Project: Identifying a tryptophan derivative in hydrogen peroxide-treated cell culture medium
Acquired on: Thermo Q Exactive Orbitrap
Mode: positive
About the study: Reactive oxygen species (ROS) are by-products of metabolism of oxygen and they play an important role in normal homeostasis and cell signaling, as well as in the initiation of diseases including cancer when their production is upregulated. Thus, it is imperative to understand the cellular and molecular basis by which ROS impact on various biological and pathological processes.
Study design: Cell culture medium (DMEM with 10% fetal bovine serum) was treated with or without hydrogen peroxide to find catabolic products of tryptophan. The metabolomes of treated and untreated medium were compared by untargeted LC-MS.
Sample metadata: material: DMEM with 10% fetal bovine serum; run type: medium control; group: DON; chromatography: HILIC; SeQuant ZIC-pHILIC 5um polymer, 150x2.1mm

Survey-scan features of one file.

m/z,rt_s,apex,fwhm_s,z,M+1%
348.069,637,2.2e5,24,-,-
256.973,637,2.2e5,18,-,-
259.252,637,2.2e5,16,-,-
257.609,637,2.1e5,10,-,-
442.058,637,1.7e5,22,-,-
312.546,637,1.6e5,13,-,-
503.049,637,1.4e5,18,-,-
258.176,637,1.4e5,12,-,-
258.167,637,1.2e5,16,-,-
658.065,637,1.2e5,11,-,-
723.050,637,9.3e4,21,-,-
166.086,637,7.9e4,49,-,-
88.356,637,7.3e4,9,-,-
870.077,637,7.1e4,11,-,-
448.049,639,3.4e5,24,-,-
257.810,639,2.9e5,19,-,-
523.197,639,2.9e5,9,-,-
259.264,639,2.5e5,19,-,-
497.058,639,2.5e5,20,-,-
88.064,639,1.8e5,28,-,-
166.026,639,1.6e5,18,-,-
257.820,639,1.6e5,16,-,-
104.088,639,1.5e5,16,-,-
257.110,639,1.4e5,9,-,-
461.623,639,1.4e5,19,-,-
419.551,639,1.4e5,20,-,-
628.317,639,1.2e5,18,-,-
549.063,639,1.1e5,16,-,-
186.936,639,1.0e5,13,-,-
199.036,639,9.3e4,16,-,-
662.059,639,8.5e4,16,-,-
420.549,639,8.2e4,18,-,-
115.404,639,7.5e4,22,-,-
105.090,639,7.1e4,24,-,-
259.035,640,4.7e5,9,-,-
258.338,640,4.3e5,18,-,-
499.056,640,3.9e5,23,-,-
391.052,640,3.6e5,23,-,-
874.070,640,2.9e5,16,1,77
256.964,640,2.7e5,12,-,-
607.059,640,1.6e5,19,-,-
418.552,640,1.5e5,9,-,-
156.984,640,1.1e5,48,-,-
720.054,640,1.1e5,13,-,-
337.050,640,1.1e5,22,-,-
364.551,640,9.6e4,14,-,-
573.158,640,8.8e4,11,-,-
718.020,640,8.2e4,14,-,-
69.812,640,7.3e4,13,-,-
817.073,640,7.2e4,13,-,-
182.190,642,4.2e5,25,1,14
98.985,642,4.2e5,8,-,-
397.645,642,4.2e5,12,2,37
258.409,642,3.7e5,12,-,-
102.128,642,3.6e5,12,-,-
120.089,642,2.4e5,7,-,-
258.399,642,2.0e5,14,-,-
240.099,642,1.8e5,14,-,-
104.127,642,1.6e5,16,-,-
279.252,642,1.5e5,16,-,-
904.781,642,1.2e5,21,-,-
157.079,642,9.9e4,14,-,-
115.405,642,8.5e4,13,-,-
69.813,642,8.3e4,12,-,-
186.938,642,8.2e4,21,-,-
88.357,642,7.6e4,9,-,-
296.065,643,3.5e5,9,-,-
344.072,643,1.5e5,7,-,-
353.429,643,1.5e5,16,-,-
85.029,643,1.3e5,35,-,-
469.197,643,1.2e5,21,-,-
660.062,643,1.2e5,20,-,-
88.064,643,1.1e5,7,-,-
100.530,643,9.7e4,14,-,-
133.841,643,9.4e4,19,-,-
132.066,644,4.0e5,8,-,-
226.195,644,1.1e5,21,-,-
140.010,644,1.0e5,16,-,-
127.039,644,6.4e4,16,-,-
133.843,644,6.2e4,12,-,-
100.321,644,6.2e4,9,-,-
164.029,646,2.7e5,14,-,-
257.960,646,2.3e5,6,-,-
161.092,646,2.1e5,11,-,-
399.136,646,2.1e5,8,-,-
270.093,646,1.6e5,9,-,-
292.114,646,1.6e5,11,-,-
109.714,646,1.2e5,6,-,-
277.083,646,1.2e5,9,-,-
419.315,646,9.8e4,7,-,-
208.061,646,9.6e4,12,-,-
124.079,646,8.4e4,12,-,-
115.405,646,7.7e4,10,-,-
169.039,646,7.5e4,10,-,-
445.161,648,4.1e5,16,-,-
114.066,648,3.9e5,12,-,-
664.115,648,3.7e5,14,1,21
118.123,648,3.7e5,12,-,-
309.128,648,3.0e5,11,-,-
100.564,648,2.9e5,9,-,-
